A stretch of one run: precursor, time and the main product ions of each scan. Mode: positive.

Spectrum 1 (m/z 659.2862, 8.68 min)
strong (>30%): 659.2917
medium (5-30%): 109.1173 116.0708 125.0953 176.0725 186.0730 291.2370 361.3139 369.3572 374.3788 391.1574 526.1685 527.1858 551.3263 575.0440 576.0980 576.8521 583.2520 584.2855 624.2261 638.2908 640.3104

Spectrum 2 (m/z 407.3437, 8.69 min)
strong (>30%): 184.0717 407.3432
medium (5-30%): 95.0834 109.1069 151.0962 168.8575 174.9971 175.1479 182.0761 184.1123 232.0080 242.2929 250.1184 264.2671 265.2698 281.2722 282.1263 349.1976 355.7659 371.2507 373.2565 405.2001

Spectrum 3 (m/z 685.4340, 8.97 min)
strong (>30%): 685.4373
medium (5-30%): 83.0861 115.9423 133.0987 135.1176 146.9877 151.1499 161.1264 184.0718 185.0710 242.2774 247.2408 295.2298 321.0526 366.1437 369.3381 514.9707 552.3396 553.3263 589.5201 631.2783 683.6026

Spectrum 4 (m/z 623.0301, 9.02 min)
strong (>30%): 264.2690 265.2717 623.0347
medium (5-30%): 166.0972 171.0966 208.9979 226.8953 282.2815 284.2874 300.2892 329.6723 427.0300 440.2927 440.3469 451.3052 468.5703 506.3820 540.0106 540.0706 542.4847 575.5876 590.4666

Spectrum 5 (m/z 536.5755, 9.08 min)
strong (>30%): 536.5798
medium (5-30%): 83.0499 109.1068 123.1177 155.0062 184.0690 210.1690 256.2607 264.2715 269.8032 270.3095 282.2780 284.2958 311.2974 380.2981 397.3699 417.6870 439.2128 442.2048 496.2979 496.3511 522.5359

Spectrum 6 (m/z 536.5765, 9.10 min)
strong (>30%): 536.5767
medium (5-30%): 95.0884 193.1953 225.1619 249.2201 256.2695 264.2663 265.2709 269.0301 282.2820 284.2997 285.2997 362.1911 363.2357 368.1663 389.3182 393.1312 397.3608 398.3680 487.4091 517.4955
weak (<5%): 173.8141

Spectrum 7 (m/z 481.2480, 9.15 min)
strong (>30%): 481.2462
medium (5-30%): 100.1143 176.9837 184.0826 255.2911 258.2778 266.2592 275.0789 282.3233 299.1947 313.8805 335.1373 355.2186 369.2425 380.1121 390.6912 405.2040 421.2534 425.1856 426.1717 430.4254 449.3902

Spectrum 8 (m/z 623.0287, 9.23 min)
strong (>30%): 87.0461 117.0860 131.0336 163.1438 211.1211 240.1287 252.2670 264.2714 265.2709 575.5927 604.6080 605.5815 605.6210 606.0980 608.2384 616.9022 620.3517 620.4657 621.3884 623.0298
medium (5-30%): 163.0143 457.2709

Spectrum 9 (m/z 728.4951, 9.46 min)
strong (>30%): 184.0726
medium (5-30%): 685.4246
weak (<5%): 86.0953 87.0423 99.0807 117.0968 138.0586 157.0995 157.8403 159.1402 175.1321 186.1234 203.1282 215.1451 233.1790 252.2637 294.2706 336.2772 589.5768 591.5289 633.5837 666.4685

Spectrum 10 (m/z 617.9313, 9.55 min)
strong (>30%): 85.1022 89.0586 101.0752 111.1134 133.0882 136.0781 137.0584 144.0740 157.0945 157.1194 199.1279 210.1142 232.1289 243.2126 311.2271 319.6862 476.3601 505.4337 511.3904 529.5065 587.4221 615.5815

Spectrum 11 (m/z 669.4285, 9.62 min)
strong (>30%): 87.0446 203.1274 247.2397 264.2678 618.6179 631.6258 648.6207 669.4255
medium (5-30%): 115.0771 145.0874 171.0993 229.1407 262.1753 282.2778 384.3888 384.4380 389.3410 537.3071 610.5646 630.6091 666.9427 667.4749

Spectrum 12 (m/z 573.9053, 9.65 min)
strong (>30%): 95.0872 113.1299 120.0796 133.0849 175.0953 188.1203 237.1470 289.6819 313.0113 325.8610 333.1933 403.2377 405.2120 422.3680 438.2094 448.3794 476.3560 515.3227 537.3436 571.3032 571.4235 572.2824

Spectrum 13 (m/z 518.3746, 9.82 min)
strong (>30%): 361.1969 417.2555 515.3508
medium (5-30%): 116.0792 145.0467 148.0789 200.0349 233.0231 247.2405 270.2767 270.3222 274.9899 293.7047 305.1294 306.1296 318.7520 362.1968 363.2090 418.2625 447.4703 460.2124 473.3196

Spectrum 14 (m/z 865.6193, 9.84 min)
strong (>30%): 865.6212
medium (5-30%): 104.1115 115.0749 149.1307 151.1108 184.0703 185.0818 200.1194 277.2196 291.2166 330.0151 522.1271 603.5380 604.5344 609.4547 621.5023 725.5498 742.7804 780.5410 844.6757 858.3999 862.6950

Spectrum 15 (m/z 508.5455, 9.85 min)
strong (>30%): 508.5420
medium (5-30%): 121.9536 133.0825 143.0927 148.1176 149.0165 153.0473 159.8244 184.0717 253.2719 256.2634 266.0677 282.2742 284.3441 285.1763 287.3150 295.2979 313.2749 339.9030 370.2361 457.5214 506.5274

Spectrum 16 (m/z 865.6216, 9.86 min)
strong (>30%): 865.6207
medium (5-30%): 86.0972 89.0624 159.1191 172.9085 184.0744 185.0790 215.0382 227.2006 267.2697 270.2310 278.2564 320.2017 385.3735 464.0456 478.0971 589.5372 603.5360 725.5636 780.5457 807.5462 817.8427

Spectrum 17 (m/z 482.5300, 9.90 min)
strong (>30%): 254.2853 464.5168 480.5477 482.5299
medium (5-30%): 85.0270 115.0578 183.9908 215.1781 242.2834 244.1373 255.2894 256.3052 258.2826 268.3046 279.0395 286.3017 315.1530 320.1804 333.1460 378.8534 412.0711 476.7377

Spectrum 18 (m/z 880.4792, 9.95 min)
strong (>30%): 305.9794 880.4675
medium (5-30%): 104.1055 140.1102 146.9831 192.0065 268.0043 283.0174 299.2502 306.9831 367.9150 480.5744 544.5428 575.4976 627.3596 681.4742 693.6554 821.6633 826.6452 862.5120 878.7235 878.8020

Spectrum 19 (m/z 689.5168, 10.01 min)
strong (>30%): 689.5173
medium (5-30%): 90.0614 137.1284 159.1216 175.0323 175.1375 180.1794 184.0765 201.1078 205.1193 284.2975 316.2872 323.2756 375.2602 388.2083 484.0446 493.4666 608.0573 662.3577 686.4280 686.6467 687.4283

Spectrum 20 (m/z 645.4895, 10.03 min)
strong (>30%): 645.4907
medium (5-30%): 123.1376 135.0807 138.0588 139.1188 177.1292 221.1354 227.1978 252.2861 264.2650 265.2710 293.1875 390.3182 420.3525 461.1004 545.4147 547.4779 623.4418 630.4996 630.6275 630.6993 643.4623

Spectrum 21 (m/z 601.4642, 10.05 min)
strong (>30%): 601.4651
medium (5-30%): 119.0859 121.1012 160.0382 177.1133 213.1014 214.1153 233.1903 244.2928 248.2013 257.1431 274.1963 288.2661 306.1632 381.6678 413.9337 446.7016 484.4469 557.3732 558.5705 583.3537 599.4373

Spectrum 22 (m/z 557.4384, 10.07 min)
strong (>30%): 557.4387
medium (5-30%): 56.9968 89.0568 133.0849 151.1254 172.1277 234.1565 268.2903 273.1866 281.7257 300.2939 345.1603 396.8011 411.3009 430.3223 450.2291 496.5842 517.4410 523.3132 529.3969 537.3021 555.3990

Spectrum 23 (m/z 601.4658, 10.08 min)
strong (>30%): 601.4657
medium (5-30%): 87.0460 104.8470 114.0345 120.9634 165.0918 205.8971 220.1402 233.1690 242.2888 247.1407 283.2760 295.1512 375.2022 389.2466 415.3462 449.4365 467.3188 480.4037 503.5007 599.4678 599.5838

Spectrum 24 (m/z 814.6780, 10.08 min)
strong (>30%): 184.0738
medium (5-30%): 117.0945 121.0999 185.0753 207.9960 215.1461 247.2438 252.2781 253.2751 264.2683 265.2667 616.6035 617.6056 618.6025 634.6198 635.6185 797.6730
weak (<5%): 185.1034 291.2139 604.6008 796.6646 811.6053

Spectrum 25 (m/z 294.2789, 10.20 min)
strong (>30%): 294.2775
medium (5-30%): 66.8892 96.1330 97.0525 98.0565 99.0907 110.0615 136.1107 140.1006 152.1119 153.1139 155.0582 157.0598 192.1827 206.1854 210.0942 227.9265 236.2021

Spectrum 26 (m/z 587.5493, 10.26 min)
strong (>30%): 587.5482
medium (5-30%): 184.0719 488.2961 567.1207 585.4521
weak (<5%): 125.1309 176.9944 193.1346 194.1138 283.2695 296.2213 321.1387 335.2613 353.3182 393.3048 402.2527 412.2693 419.0006 478.6760 525.5898 546.3577 585.3648

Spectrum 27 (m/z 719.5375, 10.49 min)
strong (>30%): 575.5022 577.5207
medium (5-30%): 99.0827 157.1220 177.1178 184.0743 206.1368 215.1433 235.1627 282.3066 313.2681 378.2696 504.3531 575.2727 578.4142 578.5233 578.6035 579.5304 591.4908 717.4540 717.4987 717.5735

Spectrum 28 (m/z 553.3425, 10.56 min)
strong (>30%): 497.2787 498.2830 550.6275 551.6283
medium (5-30%): 108.0835 109.1006 177.1105 227.1767 228.2296 255.2879 279.2887 283.1689 283.3195 284.2927 284.3342 338.3656 441.2022 494.5884 499.2790 513.1633 526.6882 534.5135

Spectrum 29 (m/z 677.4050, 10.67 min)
strong (>30%): 264.2705 607.4001 675.5192 677.4070
medium (5-30%): 91.0545 151.1499 220.1373 262.2812 281.3221 369.3456 376.3543 411.3573 445.2112 494.5486 508.5536 613.4656 616.4626 617.5588 629.3018 655.8454 674.5786 675.4279

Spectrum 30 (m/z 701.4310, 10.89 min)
strong (>30%): 184.0736 701.4305
medium (5-30%): 185.0756 264.2679 520.5001 561.5220 605.5429 641.5098
weak (<5%): 157.0996 203.1284 215.1648 252.2672 282.2721 297.8417 380.2674 445.2997 481.8124 503.3271 521.5145 642.5107 676.9510 697.4136

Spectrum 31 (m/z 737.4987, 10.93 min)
strong (>30%): 184.0753 735.4473 737.4987
medium (5-30%): 81.0780 121.1034 131.0472 149.1306 164.0110 185.0738 282.1796 318.2165 321.2840 366.2766 441.2397 469.3534 492.9893 497.2576 597.4772 599.5079 619.5233 734.4874 734.7426

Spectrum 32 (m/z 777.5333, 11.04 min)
strong (>30%): 146.9828 157.1195 193.0958 200.1194 206.1398 208.8828 227.1977 235.1645 273.1604 385.3152 475.3240 503.2911 593.9299 633.5953 641.5030 721.2895 722.4805 722.5233 774.5424 774.6287 775.6381 777.5267

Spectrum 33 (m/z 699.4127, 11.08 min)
strong (>30%): 699.4145
medium (5-30%): 87.0423 123.0802 133.0620 155.0073 184.0739 195.1452 200.1250 217.1421 240.2457 263.8740 264.2681 267.2591 286.3118 325.1652 399.2280 417.2483 496.9962 597.3889 634.1531 651.4442 655.6213

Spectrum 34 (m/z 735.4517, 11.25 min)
strong (>30%): 164.0088 184.0730 735.4515
medium (5-30%): 87.0461 149.1284 165.0153 184.1124 203.1199 215.1288 223.7920 249.1010 309.2773 450.3223 497.2831 531.3658 535.5346 575.4946 615.4932 616.5012 695.4781 733.3196 733.4772

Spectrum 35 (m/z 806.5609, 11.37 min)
strong (>30%): 99.0847 184.0723 206.1398 750.5007 806.5579 806.5724
medium (5-30%): 86.0936 106.9931 122.8444 157.1262 215.1697 258.1642 264.1779 360.2493 423.1081 641.4957 661.6367 737.5945 738.5450 745.4627 749.5037 804.5430

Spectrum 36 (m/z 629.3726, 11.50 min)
strong (>30%): 629.3724
medium (5-30%): 87.0442 117.0881 125.0597 206.9568 244.7746 281.2990 317.1972 365.2239 371.2354 373.2374 418.9761 434.9575 440.2093 441.2149 461.3821 464.2302 487.3433 505.7828 514.2719 520.5750 585.5163

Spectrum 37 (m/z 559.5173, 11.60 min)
strong (>30%): 559.5120
medium (5-30%): 109.1006 132.9910 216.9314 226.0965 242.2805 292.0348 327.3304 345.2786 379.1981 409.2516 410.4952 441.2901 446.1389 503.2913 511.3683 556.3620 556.4725 556.5824 557.3970 557.4504 557.4883

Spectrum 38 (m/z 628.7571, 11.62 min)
strong (>30%): 90.0577 155.1748 186.1206 195.1429 215.1553 280.2634 302.2044 302.7161 315.2773 319.3387 337.2774 349.2464 354.9645 466.7955 480.2913 571.4943 575.4956 605.4090 606.3729 611.3613 625.9067 628.7646

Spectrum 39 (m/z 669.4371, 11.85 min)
strong (>30%): 669.4387
medium (5-30%): 111.1135 144.0716 157.1171 170.9147 220.2083 229.1406 311.2917 319.1856 341.1873 369.3498 426.9850 427.1904 454.2369 533.3289 546.3716 565.3564 580.5631 607.5379 621.3888 667.5969 667.6359

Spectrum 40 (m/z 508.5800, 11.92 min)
strong (>30%): 254.2835 508.5804
medium (5-30%): 132.0825 136.0413 173.0576 175.0349 193.0794 213.0637 250.2456 251.2673 256.2632 256.2991 258.2760 268.3035 282.3062 283.2592 288.1816 326.1053 364.2521 464.5109 469.3784 506.5187

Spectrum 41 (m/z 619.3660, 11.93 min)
strong (>30%): 619.3659
medium (5-30%): 81.0710 139.0720 193.8369 198.9739 224.9741 230.9284 249.2547 251.1885 257.3026 264.2554 265.1739 280.2598 309.1024 368.3228 395.2072 415.3911 435.2022 573.3552 575.2969 615.6049 616.5964

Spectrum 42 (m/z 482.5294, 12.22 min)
strong (>30%): 464.5238 480.5505 482.5279
medium (5-30%): 80.9636 85.1012 95.0892 125.0575 140.9725 142.1574 155.8191 212.2317 240.2643 255.2341 255.2834 258.2810 268.2997 270.9768 282.3151 286.3041 297.7250 437.3486 466.4341

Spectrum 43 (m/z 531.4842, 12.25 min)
strong (>30%): 531.4821
medium (5-30%): 80.9474 137.1352 162.0612 193.1012 231.2090 269.0069 270.3191 280.2693 284.2937 330.9580 357.7892 426.7994 451.7949 464.4780 486.3908 504.5535 513.4736 514.1946 528.5506 529.4834 529.5566

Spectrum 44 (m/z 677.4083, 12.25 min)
strong (>30%): 677.4095
medium (5-30%): 132.1074 162.0511 242.2802 281.1852 292.2960 342.7159 343.0840 383.2185 384.2893 405.9323 467.3184 495.2912 495.4328 512.2717 573.3524 578.5236 656.5527 675.4332 675.5190 675.6164 675.6638

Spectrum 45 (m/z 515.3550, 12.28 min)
strong (>30%): 515.3569
medium (5-30%): 93.0724 98.9106 137.1376 212.2346 254.2473 256.2647 258.9824 260.9471 261.0980 267.0610 283.2604 284.2706 284.3275 286.0732 292.2318 311.2975 337.7992 351.2398 469.3080 512.4898 513.3345

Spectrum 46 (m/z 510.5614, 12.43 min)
strong (>30%): 508.5827 510.5636
medium (5-30%): 113.1300 144.0265 227.0391 240.2644 252.2672 254.2581 254.2812 255.2501 255.2874 256.2661 256.2928 282.2734 282.3134 283.2624 283.3161 337.2881 368.0139 381.8023 409.4610 492.5558

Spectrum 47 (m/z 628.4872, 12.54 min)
strong (>30%): 560.4980 561.5040
medium (5-30%): 133.1031 215.1662 217.1243 223.1467 282.3028 306.9318 313.2750 505.6656 511.4079 527.9610 560.3259 560.6150 561.3542 561.5897 562.5077 563.5021 590.4413 624.6174 625.3081 625.3478

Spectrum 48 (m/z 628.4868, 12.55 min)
strong (>30%): 560.5028
medium (5-30%): 94.0665 218.1744 219.0944 223.9017 226.9460 264.2657 297.1042 313.2732 397.3158 439.4751 462.2018 493.5631 543.7303 559.8016 561.5089 561.5997 562.5046 584.1121 585.5254 625.6368 626.6562

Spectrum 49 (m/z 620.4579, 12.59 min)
strong (>30%): 560.5010 561.5125 618.5935
medium (5-30%): 80.9457 82.9449 98.9404 131.0360 205.0852 264.2742 282.3102 288.9552 352.9372 497.2825 539.9904 540.0173 554.1822 561.5654 562.5202 573.3962 574.3582 617.5820 618.4639

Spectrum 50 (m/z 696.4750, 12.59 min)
strong (>30%): 560.4984 561.5020
medium (5-30%): 197.1723 203.1256 258.1643 295.2642 314.8677 319.2105 557.5378 560.4093 560.5928 561.5883 575.5307 597.4907 599.5341 638.9785 651.2675 656.5845 663.4429 694.5034 694.5794 694.6247

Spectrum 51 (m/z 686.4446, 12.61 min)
strong (>30%): 560.5024 561.5004
medium (5-30%): 94.0744 95.0854 207.1429 284.9651 298.1439 304.3055 379.0205 396.2198 438.0353 439.2926 502.2266 522.1005 550.9816 561.5583 562.5062 624.9471 674.6675 682.8604 683.6502 684.5774

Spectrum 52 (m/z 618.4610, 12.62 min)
strong (>30%): 560.4992 560.5660 561.5117 573.3647 615.5757 615.6495 616.5880
medium (5-30%): 133.0989 209.1590 232.0960 264.2685 364.2599 483.8394 486.1026 527.5332 530.8851 542.9714 544.4917 573.4916 615.0972 616.4487 616.6561

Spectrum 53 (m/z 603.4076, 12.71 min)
strong (>30%): 603.4073
medium (5-30%): 134.9998 177.1240 191.0271 242.2868 269.0073 312.3261 313.3351 349.1903 419.2570 448.4513 449.0155 473.3069 522.6136 544.6120 560.5178 561.0023 561.5203 585.5213 601.5458 601.5897 601.6335

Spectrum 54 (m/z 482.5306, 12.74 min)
strong (>30%): 480.5522 482.5294
medium (5-30%): 82.9431 86.1010 98.1018 138.9713 151.0303 158.9614 176.0674 227.2598 228.2629 230.2432 231.2549 254.2865 256.2611 259.2834 270.2903 283.1726 296.3514 427.3384 464.5153 473.5364

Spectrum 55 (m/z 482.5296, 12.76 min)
strong (>30%): 480.5508 482.5263
medium (5-30%): 83.0879 216.9314 226.2531 237.1653 242.2774 254.2877 255.2276 255.2868 256.2863 258.2757 270.3164 282.3122 282.3400 286.3052 442.3136 464.5189 465.5194 477.8410 480.2107 480.5054

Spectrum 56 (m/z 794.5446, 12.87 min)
strong (>30%): 130.0969 130.1577 132.1019 551.3271 607.3940 608.3890 609.3961 663.4530 664.4526
medium (5-30%): 128.1058 134.0728 188.0032 238.2719 285.1662 322.2042 397.4708 495.2630 552.3403 560.4905 607.4937 650.5187 665.4591

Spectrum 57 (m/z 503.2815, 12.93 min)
strong (>30%): 457.2735 503.2847
medium (5-30%): 93.0688 118.0847 139.0746 193.1350 225.1117 256.2550 284.2846 301.1620 310.8424 390.2483 399.2371 400.2505 415.2350 457.3442 458.2756 476.5134 496.9266 500.5164 501.3446 501.5177

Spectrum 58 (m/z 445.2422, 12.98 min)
strong (>30%): 445.2402
medium (5-30%): 80.9458 119.0842 140.0419 172.9871 237.0952 249.1639 257.9121 278.1243 285.1295 299.1435 341.1933 352.6809 354.2082 354.6797 360.1665 399.2351 399.7173 400.2421 401.2528 404.3487 443.2745

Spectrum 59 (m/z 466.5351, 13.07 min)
strong (>30%): 466.5341
medium (5-30%): 85.1032 135.0043 139.0320 226.2518 242.2818
weak (<5%): 155.1077 173.9608 184.0744 187.1020 213.0142 214.2492 240.2672 241.2697 242.2433 268.3033 270.3127 283.2659 296.3202 355.2484 429.5185 459.7437

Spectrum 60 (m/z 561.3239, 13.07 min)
strong (>30%): 559.3792 559.5134 561.3234
medium (5-30%): 84.0328 132.9840 133.9923 185.1115 205.1903 239.0917 284.2939 293.2350 312.2942 330.8389 383.1020 478.4233 513.3793 514.3662 515.3154 517.3245 538.6622 558.4896 558.5604

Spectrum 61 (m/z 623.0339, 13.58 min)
strong (>30%): 393.9718 477.9928 540.0026 558.0190 623.0364
medium (5-30%): 123.9927 124.0901 190.9995 234.8201 248.9145 253.7942 254.9038 274.9312 290.0068 329.9573 351.9636 371.9710 413.9854 415.9652 442.5184 475.9945 537.2468

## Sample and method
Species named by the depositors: Homo sapiens
MS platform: maXis
Study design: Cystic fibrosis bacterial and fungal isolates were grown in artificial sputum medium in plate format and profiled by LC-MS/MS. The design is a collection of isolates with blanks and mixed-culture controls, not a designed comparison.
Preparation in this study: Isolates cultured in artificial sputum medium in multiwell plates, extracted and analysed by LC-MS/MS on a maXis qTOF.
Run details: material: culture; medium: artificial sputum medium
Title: CF Strains ASM Media
Accession: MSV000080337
